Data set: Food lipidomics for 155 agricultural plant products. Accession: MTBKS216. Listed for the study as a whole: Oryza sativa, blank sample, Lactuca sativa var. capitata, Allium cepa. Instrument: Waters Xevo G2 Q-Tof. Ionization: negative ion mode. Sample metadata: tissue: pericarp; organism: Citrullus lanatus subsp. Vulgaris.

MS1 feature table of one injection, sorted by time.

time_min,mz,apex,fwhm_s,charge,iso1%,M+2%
5.59,595.436,3.5e2,2,-,-,-
5.59,841.590,1.9e2,5,-,-,-
5.60,884.624,2.3e2,2,-,-,-
5.60,928.499,2.1e2,3,-,-,-
5.61,107.024,4.2e2,2,-,-,-
5.61,795.602,3.6e2,2,-,-,-
5.61,533.444,5.4e2,4,-,-,-
5.61,257.821,2.3e2,2,-,-,-
5.61,101.933,1.8e2,3,-,-,-
5.62,857.601,4.3e2,3,-,-,-
5.62,955.528,4.2e2,2,-,-,-
5.62,902.678,3.6e2,2,-,-,-
5.62,956.502,3.1e2,2,-,-,-
5.62,1051.492,1.8e2,5,-,-,-
5.62,671.457,2.8e2,3,-,-,-
5.62,123.054,2.7e2,2,-,-,-
5.62,654.588,2.0e2,2,-,-,-
5.62,705.593,5.9e2,3,-,-,-
5.62,828.583,4.9e2,2,-,-,-
5.62,844.621,4.3e2,6,-,-,-
5.62,952.504,3.1e2,2,-,-,-
5.62,654.579,2.7e2,4,-,-,-
5.62,144.880,2.3e2,2,-,-,-
5.62,766.574,2.1e2,2,-,-,-
5.62,703.613,1.8e2,2,-,-,-
5.63,955.515,2.4e2,1,-,-,-
5.63,669.614,2.0e2,2,-,-,-
5.63,669.453,1.7e2,2,-,-,-
5.63,668.620,6.0e2,3,-,-,-
5.63,675.596,5.9e2,2,-,-,-
5.63,863.663,4.6e2,2,-,-,-
5.63,895.644,4.3e2,2,-,-,-
5.63,894.668,4.1e2,3,-,-,-
5.63,940.552,3.7e2,1,-,-,-
5.63,857.612,3.4e2,4,-,-,-
5.63,221.841,3.2e2,3,-,-,-
5.64,829.602,2.8e2,3,-,-,-
5.64,123.058,2.6e2,5,-,-,-
5.64,896.671,2.6e2,5,-,-,-
5.64,137.008,1.8e2,5,-,-,-
5.64,828.611,4.0e2,3,-,-,-
5.64,706.590,3.9e2,3,-,-,-
5.65,732.617,6.2e2,4,-,-,-
5.65,299.201,5.7e2,6,-,-,-
5.65,124.051,2.3e2,7,-,-,-
5.65,168.987,2.2e2,4,-,-,-
5.65,968.552,2.0e2,6,-,-,-
5.65,106.040,1.8e2,4,-,-,-
5.65,142.881,1.7e2,3,-,-,-
5.65,899.640,5.7e2,7,-,-,-
5.65,676.586,2.6e2,4,-,-,-
5.66,144.884,3.7e2,3,-,-,-
5.66,219.844,3.4e2,5,-,-,-
5.66,952.523,2.1e2,4,-,-,-
5.66,121.043,1.8e2,5,-,-,-
5.67,686.596,3.5e2,4,-,-,-
5.67,693.443,1.7e2,5,-,-,-
5.68,893.640,1.9e2,4,-,-,-
5.68,255.819,1.8e2,6,-,-,-
5.69,843.598,3.2e2,5,-,-,-
5.71,671.468,2.6e2,3,-,-,-
5.71,976.746,2.0e2,2,-,-,-
5.71,746.623,1.9e2,4,-,-,-
5.71,162.836,1.7e2,3,-,-,-
5.71,1029.736,5.2e2,6,-,-,-
5.71,754.624,2.7e2,4,-,-,-
5.71,794.610,2.5e2,5,-,-,-
5.71,136.054,2.4e2,5,-,-,-
5.72,766.628,5.6e2,4,1,38,-
5.72,855.630,5.0e2,4,-,-,-
5.72,142.884,2.9e2,8,-,-,-
5.72,713.598,4.6e2,5,-,-,-
5.72,1552.247,4.5e2,1,-,-,-
5.72,1030.726,4.1e2,2,-,-,-
5.72,779.580,3.7e2,2,-,-,-
5.72,809.613,2.0e2,4,-,-,-
5.72,107.028,2.0e2,4,-,-,-
5.72,729.652,2.0e2,2,-,-,-
5.73,939.549,4.0e2,2,-,-,-
5.73,121.039,3.5e2,3,-,-,-
5.73,686.574,2.3e2,1,-,-,-
5.73,133.042,1.9e2,4,-,-,-
5.74,324.713,2.1e2,1,-,-,-
5.74,780.605,2.2e2,2,-,-,-
5.74,858.603,2.2e2,2,-,-,-
5.74,1081.742,1.9e2,2,-,-,-
5.74,1123.699,2.3e2,2,-,-,-
5.74,187.942,1.9e2,4,-,-,-
5.75,843.630,3.4e2,1,-,-,-
5.75,320.714,2.6e2,7,-,-,-
5.76,130.044,3.0e2,2,-,-,-
5.76,1050.555,3.7e2,2,-,-,-
5.76,144.882,3.5e2,5,-,-,-
5.76,101.933,2.3e2,4,-,-,-
5.76,1013.721,1.9e2,1,-,-,-
5.77,976.734,3.6e2,4,-,-,-
5.77,930.728,2.4e2,1,-,-,-
5.77,1079.732,4.1e2,7,-,-,-
5.77,984.706,3.0e2,3,-,-,-
5.77,1052.559,2.7e2,2,-,-,-
5.78,938.536,6.5e2,2,-,-,-
5.78,195.810,6.0e2,5,-,-,-
5.78,1051.744,5.2e2,4,-,-,-
5.78,802.564,3.8e2,2,-,-,-
5.78,955.728,3.3e2,2,-,-,-
5.78,970.681,2.6e2,4,-,-,-
5.78,322.715,4.3e2,3,-,-,-
5.78,219.846,2.4e2,2,-,-,-
5.79,485.283,2.0e2,5,-,-,-
5.79,134.895,1.8e2,1,-,-,-
5.79,1075.728,4.1e2,2,-,-,-
5.79,127.052,2.7e2,2,-,-,-
5.79,130.038,2.6e2,2,-,-,-
5.79,149.038,2.4e2,2,-,-,-
5.79,1092.744,1.7e2,1,-,-,-
5.79,107.024,2.0e2,2,-,-,-
5.80,869.600,2.6e2,2,-,-,-
5.80,886.622,1.9e2,1,-,-,-
5.80,1028.747,5.8e2,3,-,-,-
5.80,843.626,4.8e2,3,-,-,-
5.80,1125.694,4.3e2,2,-,-,-
5.80,142.883,4.2e2,1,-,-,-
5.80,697.470,2.2e2,3,-,-,-
5.81,1065.709,4.6e2,2,1,71,-
5.81,938.531,2.9e2,2,-,-,-
5.81,951.506,1.7e2,2,-,-,-
5.82,884.637,4.7e2,2,-,-,-
5.82,148.053,3.2e2,1,-,-,-
5.82,939.535,2.8e2,5,-,-,-
5.82,134.037,2.7e2,6,-,-,-
5.82,257.816,2.5e2,2,-,-,-
5.82,123.057,2.8e2,1,-,-,-
5.82,1141.712,2.5e2,2,-,-,-
5.82,898.645,6.5e2,2,-,-,-
5.82,1126.703,2.9e2,2,-,-,-
5.82,892.593,2.6e2,2,-,-,-
5.83,1029.745,3.5e2,2,-,-,-
5.83,968.670,2.8e2,2,-,-,-
5.83,671.457,2.2e2,4,-,-,-
5.83,199.805,5.8e2,3,-,-,-
5.84,299.207,3.9e2,1,-,-,-
5.84,320.718,2.8e2,4,-,-,-
5.84,874.637,2.4e2,2,-,-,-
5.84,255.822,2.0e2,2,-,-,-
5.84,1013.749,2.0e2,3,-,-,-
5.85,910.560,4.8e2,1,-,-,-
5.85,199.801,3.5e2,2,-,-,-
5.85,545.452,3.0e2,2,-,-,-
5.85,557.462,2.6e2,2,-,-,-
5.85,860.620,1.8e2,2,-,-,-
5.85,558.463,1.7e2,3,-,-,-
5.85,873.628,5.2e2,4,-,-,-
5.85,219.848,4.5e2,2,-,-,-
5.85,885.638,2.6e2,2,-,-,-
5.85,134.038,2.1e2,2,-,-,-
5.85,106.037,2.0e2,2,-,-,-
5.86,689.599,3.4e2,2,-,-,-
5.86,1080.756,3.4e2,4,-,-,-
5.86,121.039,2.6e2,2,-,-,-
5.86,940.551,2.1e2,2,-,-,-
5.86,1070.719,2.1e2,1,-,-,-
5.86,848.609,1.9e2,3,-,-,-
5.86,1096.736,3.3e2,2,-,-,-
5.87,899.644,3.9e2,4,-,-,-
5.87,798.623,3.2e2,2,-,-,-
5.87,700.636,2.9e2,4,-,-,-
5.87,840.601,2.0e2,2,-,-,-
5.87,952.503,1.7e2,5,-,-,-
5.87,782.597,2.0e2,4,-,-,-
5.87,801.603,4.5e2,3,-,-,-
5.87,822.655,1.9e2,3,-,-,-
5.88,134.034,3.8e2,1,-,-,-
5.88,722.618,2.9e2,2,-,-,-
5.88,847.611,2.6e2,4,-,-,-
5.89,750.600,1.7e2,3,-,-,-
5.89,690.607,6.3e2,3,-,-,-
5.89,768.646,5.8e2,4,-,-,-
5.89,142.885,3.0e2,1,-,-,-
5.89,221.846,2.6e2,2,-,-,-
5.90,845.614,2.7e2,4,-,-,-
5.90,862.493,2.6e2,4,-,-,-
5.90,840.624,2.2e2,4,-,-,-
5.90,813.610,4.4e2,3,-,-,-
5.90,148.048,3.2e2,2,-,-,-
5.90,801.621,3.1e2,2,-,-,-
5.91,854.597,2.1e2,2,-,-,-
5.91,802.556,1.7e2,3,-,-,-
5.91,684.642,3.4e2,3,-,-,-
5.91,864.489,2.2e2,2,-,-,-
5.91,127.054,1.9e2,2,-,-,-
5.92,731.635,2.3e2,2,-,-,-
5.92,895.666,4.5e2,6,-,-,-
5.92,882.633,2.9e2,2,-,-,-
5.92,859.658,2.5e2,2,-,-,-
5.92,912.662,2.2e2,2,-,-,-
5.92,123.056,1.9e2,2,-,-,-
5.93,896.662,6.3e2,2,1,44,-
5.93,1055.755,5.1e2,1,-,-,-
5.93,721.613,4.3e2,2,-,-,-
5.93,107.022,4.0e2,2,-,-,-
5.93,938.538,3.6e2,3,-,-,-
5.93,226.897,2.4e2,2,-,-,-
5.93,716.631,1.8e2,2,-,-,-
5.94,219.844,2.7e2,4,-,-,-
5.94,1046.710,1.8e2,2,-,-,-
5.94,898.706,5.9e2,3,-,-,-
5.94,888.673,4.2e2,2,-,-,-
5.94,855.601,3.5e2,5,-,-,-
5.94,703.594,2.6e2,2,-,-,-
5.94,695.633,2.2e2,3,-,-,-
5.94,187.944,1.7e2,9,-,-,-
5.94,854.614,2.8e2,5,-,-,-
5.94,106.042,2.6e2,2,-,-,-
5.94,134.035,2.1e2,2,-,-,-
5.95,780.612,5.7e2,4,-,-,-
5.95,825.615,5.0e2,4,-,-,-
5.96,824.601,6.2e2,3,-,-,-
5.96,694.634,5.0e2,3,-,-,-
5.96,876.649,2.9e2,5,-,-,-
5.97,886.663,4.4e2,5,-,-,-
5.97,664.632,3.6e2,3,-,-,-
5.97,702.598,3.5e2,5,-,-,-
5.97,731.625,3.3e2,3,-,-,-
5.97,121.040,3.0e2,3,-,-,-
5.97,724.645,2.2e2,3,-,-,-
5.97,199.804,5.6e2,2,-,-,-
5.97,1004.739,4.2e2,2,-,-,-
5.97,701.608,3.9e2,2,-,-,-
5.97,872.633,3.2e2,3,-,-,-
5.97,712.646,3.2e2,2,-,-,-
5.97,990.748,2.1e2,2,-,-,-
5.98,1090.722,5.5e2,2,-,-,-
5.98,159.977,4.2e2,3,-,-,-
5.98,1085.698,1.8e2,3,-,-,-
5.98,695.455,3.4e2,3,-,-,-
5.98,781.614,3.2e2,3,-,-,-
5.99,868.614,4.7e2,5,-,-,-
5.99,322.714,3.1e2,4,-,-,-
5.99,989.735,3.1e2,6,-,-,-
5.99,889.646,1.7e2,2,-,-,-
6.00,528.442,4.2e2,2,-,-,-
6.00,1112.710,4.0e2,2,-,-,-
6.00,521.480,1.9e2,4,-,-,-
6.00,871.630,5.5e2,7,-,-,-
6.01,1090.740,6.3e2,1,-,-,-
6.01,1088.744,5.9e2,2,-,-,-
6.01,898.695,2.0e2,3,-,-,-
6.01,1091.730,4.5e2,4,1,49,-
6.01,101.933,2.5e2,4,-,-,-
6.01,1004.747,2.5e2,2,-,-,-
6.01,116.026,1.7e2,4,-,-,-
6.02,299.201,5.8e2,3,-,-,-
6.02,118.044,2.5e2,2,-,-,-
6.02,130.038,1.9e2,4,-,-,-
6.02,1053.768,3.8e2,12,-,-,-
6.02,134.034,3.0e2,2,-,-,-
6.02,121.037,2.7e2,2,-,-,-
6.02,939.533,2.2e2,4,-,-,-
6.03,842.597,3.0e2,2,-,-,-
6.03,107.024,3.0e2,1,-,-,-
6.03,1087.730,3.0e2,3,-,-,-
6.03,869.610,2.4e2,2,-,-,-
6.04,845.649,6.3e2,5,1,80,-
6.04,937.516,4.4e2,2,1,56,-
6.04,671.459,2.8e2,2,-,-,-
6.04,930.717,2.4e2,3,-,-,-
6.04,854.585,2.3e2,3,-,-,-
6.04,1055.759,2.1e2,3,-,-,-
6.04,485.288,1.8e2,2,-,-,-
6.04,1113.720,3.7e2,2,-,-,-
6.04,889.630,3.4e2,5,-,-,-
6.04,862.655,2.2e2,5,-,-,-
6.04,1083.746,2.0e2,2,-,-,-
6.04,1041.761,3.1e2,2,-,-,-
6.04,856.601,2.6e2,2,-,-,-
6.04,1090.743,2.0e2,2,-,-,-
6.04,938.606,1.8e2,3,-,-,-
6.04,978.747,1.7e2,3,1,67,-
6.04,116.026,1.7e2,4,-,-,-
6.05,144.880,3.5e2,4,-,-,-
6.05,148.051,1.7e2,3,-,-,-
6.05,872.617,2.9e2,4,-,-,-
6.05,219.843,2.4e2,3,-,-,-
6.05,938.546,2.2e2,3,-,-,-
6.05,860.665,2.0e2,2,-,-,-
6.06,894.620,3.2e2,1,-,-,-
6.06,1088.759,2.1e2,1,-,-,-
6.06,848.625,5.4e2,4,-,-,-
6.06,911.613,3.8e2,2,1,52,-
6.06,829.640,3.1e2,5,-,-,-
6.06,134.033,2.8e2,2,-,-,-
6.06,320.717,2.7e2,3,-,-,-
6.06,545.538,1.8e2,1,-,-,-
6.07,925.600,4.5e2,5,-,-,-
6.07,850.626,3.3e2,1,-,-,-
6.07,901.678,2.7e2,2,-,-,-
6.07,946.572,2.2e2,2,-,-,-
6.07,890.625,2.1e2,3,-,-,-
6.07,814.655,1.8e2,2,-,-,-
6.07,764.613,5.8e2,2,-,-,-
6.07,1081.754,5.3e2,8,-,-,-
6.07,199.806,4.6e2,2,-,-,-
6.07,1029.764,3.7e2,3,1,67,-
6.07,255.822,2.3e2,6,-,-,-
6.07,136.050,2.2e2,3,-,-,-
6.07,324.717,2.0e2,2,-,-,-
6.08,872.641,3.3e2,4,-,-,-
6.08,719.462,2.4e2,2,-,-,-
6.08,159.975,2.3e2,2,-,-,-
6.08,643.507,1.7e2,3,-,-,-
6.09,937.545,3.6e2,3,-,-,-
6.09,912.627,3.5e2,1,-,-,-
6.09,885.641,3.0e2,2,-,-,-
6.09,221.843,2.0e2,4,-,-,-
6.09,130.041,1.7e2,5,-,-,-
6.09,139.053,1.7e2,2,-,-,-
6.09,1082.764,6.2e2,4,-,-,-
6.09,219.846,3.6e2,2,-,-,-
6.09,900.646,1.8e2,2,-,-,-
6.10,144.880,3.5e2,1,-,-,-
6.10,322.712,3.4e2,3,-,-,-
6.10,875.647,2.6e2,3,-,-,-
6.10,101.934,2.6e2,4,-,-,-
6.10,695.467,1.9e2,4,-,-,-
6.11,734.627,2.7e2,6,-,-,-
6.11,874.641,4.2e2,2,-,-,-
6.11,320.720,3.9e2,3,-,-,-
6.11,1439.875,1.8e2,1,-,-,-
6.12,759.648,5.7e2,4,1,55,-
6.12,743.659,4.2e2,5,1,62,-
6.12,123.059,2.0e2,3,-,-,-
6.13,127.049,2.2e2,10,-,-,-
6.13,1057.759,5.6e2,7,1,60,-
6.13,828.627,3.5e2,3,-,-,-
6.13,667.653,3.5e2,2,-,-,-
6.13,693.463,1.7e2,5,-,-,-
6.13,873.633,1.6e2,3,-,-,-
6.14,666.645,4.3e2,2,-,-,-
6.14,1053.754,3.6e2,4,-,-,-
6.15,106.040,2.8e2,2,-,-,-
6.15,814.640,2.7e2,4,-,-,-
6.15,857.638,5.8e2,3,-,-,-
6.15,840.573,3.5e2,1,-,-,-
6.15,142.884,2.0e2,4,-,-,-
6.16,883.673,6.4e2,6,-,-,-
6.16,299.207,3.2e2,2,-,-,-
6.16,1061.709,3.0e2,4,-,-,-
6.16,145.049,1.7e2,2,-,-,-
6.16,862.653,1.7e2,3,-,-,-
6.16,1101.709,5.4e2,6,1,80,-
6.16,1088.732,2.9e2,3,1,78,-
6.17,874.675,2.4e2,3,-,-,-
6.17,806.616,2.0e2,5,-,-,-
6.19,533.488,4.2e2,4,-,-,-
6.19,1039.725,3.2e2,4,-,-,-
6.20,724.648,6.5e2,5,-,-,-
6.20,755.647,6.5e2,4,-,-,-
6.20,744.627,6.4e2,5,-,-,-
6.20,106.042,3.6e2,3,-,-,-
6.20,899.682,3.2e2,6,-,-,-
6.20,872.642,3.1e2,4,-,-,-
6.21,541.461,5.7e2,5,-,-,-
6.22,868.634,4.3e2,3,-,-,-
6.22,136.052,2.8e2,2,-,-,-
6.23,897.673,3.7e2,3,-,-,-
6.23,106.037,3.1e2,2,-,-,-
6.23,709.653,2.9e2,3,-,-,-
6.23,144.882,6.2e2,5,-,-,-
6.23,852.654,4.9e2,9,-,-,-
6.23,878.647,2.5e2,3,-,-,-
6.24,877.671,4.7e2,2,-,-,-
6.24,257.821,3.0e2,1,-,-,-
6.24,124.050,2.2e2,1,-,-,-
6.24,142.879,2.2e2,3,-,-,-
6.24,1097.757,1.8e2,3,-,-,-
6.24,746.635,3.8e2,2,-,-,-
6.24,142.883,3.0e2,4,-,-,-
6.24,159.972,2.2e2,3,-,-,-
6.24,1088.719,5.2e2,1,-,-,-
6.24,1007.761,2.5e2,6,-,-,-
6.25,1092.750,3.9e2,5,-,-,-
6.25,1061.706,2.4e2,1,-,-,-
6.25,134.038,4.4e2,1,-,-,-
6.25,772.660,2.4e2,2,-,-,-
6.25,130.042,2.3e2,3,-,-,-
6.26,1127.734,3.0e2,5,-,-,-
6.26,937.540,2.5e2,3,-,-,-
6.26,146.967,2.1e2,3,-,-,-
6.26,671.465,3.6e2,9,-,-,-
6.26,914.671,3.2e2,2,-,-,-
6.26,318.721,2.6e2,2,-,-,-
6.27,876.668,5.4e2,2,-,-,-
6.27,221.843,4.6e2,2,-,-,-
6.27,868.615,3.7e2,2,-,-,-
6.27,871.643,2.8e2,1,-,-,-
6.27,1114.736,2.6e2,3,-,-,-
6.27,856.614,2.4e2,3,-,-,-
6.27,887.677,3.9e2,2,-,-,-
6.27,712.657,2.8e2,2,-,-,-
6.27,1128.728,1.9e2,2,-,-,-
